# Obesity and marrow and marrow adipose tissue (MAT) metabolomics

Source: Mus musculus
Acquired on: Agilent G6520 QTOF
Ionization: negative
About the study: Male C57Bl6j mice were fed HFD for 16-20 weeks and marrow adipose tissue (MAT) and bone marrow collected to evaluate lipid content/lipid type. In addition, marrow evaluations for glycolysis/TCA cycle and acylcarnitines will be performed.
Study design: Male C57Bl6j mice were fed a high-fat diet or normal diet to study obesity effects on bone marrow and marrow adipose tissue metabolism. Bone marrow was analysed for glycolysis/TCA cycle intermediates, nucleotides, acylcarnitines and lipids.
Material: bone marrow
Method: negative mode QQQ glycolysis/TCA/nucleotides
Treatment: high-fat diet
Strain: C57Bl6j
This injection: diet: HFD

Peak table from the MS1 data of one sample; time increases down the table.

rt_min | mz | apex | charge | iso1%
6.60 | 838.947 | 2.8e3 | - | -
6.60 | 1121.294 | 2.7e3 | - | -
6.60 | 1061.345 | 2.7e3 | - | -
6.60 | 1000.378 | 2.1e3 | - | -
6.60 | 854.474 | 2.0e3 | - | -
6.60 | 969.404 | 1.8e3 | - | -
6.60 | 779.989 | 1.8e3 | - | -
6.60 | 853.487 | 1.8e3 | - | -
6.60 | 859.490 | 1.5e3 | - | -
6.60 | 852.471 | 1.4e3 | - | -
6.60 | 771.542 | 1.4e3 | - | -
6.60 | 568.271 | 1.3e3 | - | -
6.61 | 723.028 | 3.1e3 | - | -
6.61 | 664.071 | 2.4e3 | - | -
6.61 | 866.929 | 2.3e3 | - | -
6.61 | 1063.332 | 1.6e3 | - | -
6.61 | 894.910 | 1.4e3 | - | -
6.61 | 1123.288 | 1.3e3 | - | -
6.61 | 308.795 | 1.3e3 | - | -
6.61 | 888.482 | 1.2e3 | - | -
6.63 | 1119.297 | 4.3e3 | - | -
6.63 | 693.050 | 3.4e3 | - | -
6.63 | 809.967 | 2.6e3 | 1 | 80
6.63 | 721.031 | 2.6e3 | - | -
6.63 | 927.884 | 2.6e3 | 1 | 81
6.63 | 724.028 | 2.5e3 | - | -
6.63 | 695.048 | 2.3e3 | - | -
6.63 | 663.072 | 2.3e3 | - | -
6.63 | 808.970 | 2.2e3 | - | -
6.63 | 781.988 | 2.2e3 | - | -
6.63 | 895.908 | 2.1e3 | - | -
6.63 | 665.069 | 2.1e3 | - | -
6.63 | 807.971 | 2.0e3 | - | -
6.63 | 865.931 | 1.9e3 | - | -
6.63 | 997.376 | 1.8e3 | - | -
6.63 | 696.046 | 1.7e3 | - | -
6.63 | 944.415 | 1.5e3 | - | -
6.63 | 1179.253 | 1.5e3 | - | -
6.63 | 835.952 | 1.1e3 | - | -
6.65 | 1115.299 | 4.1e3 | - | -
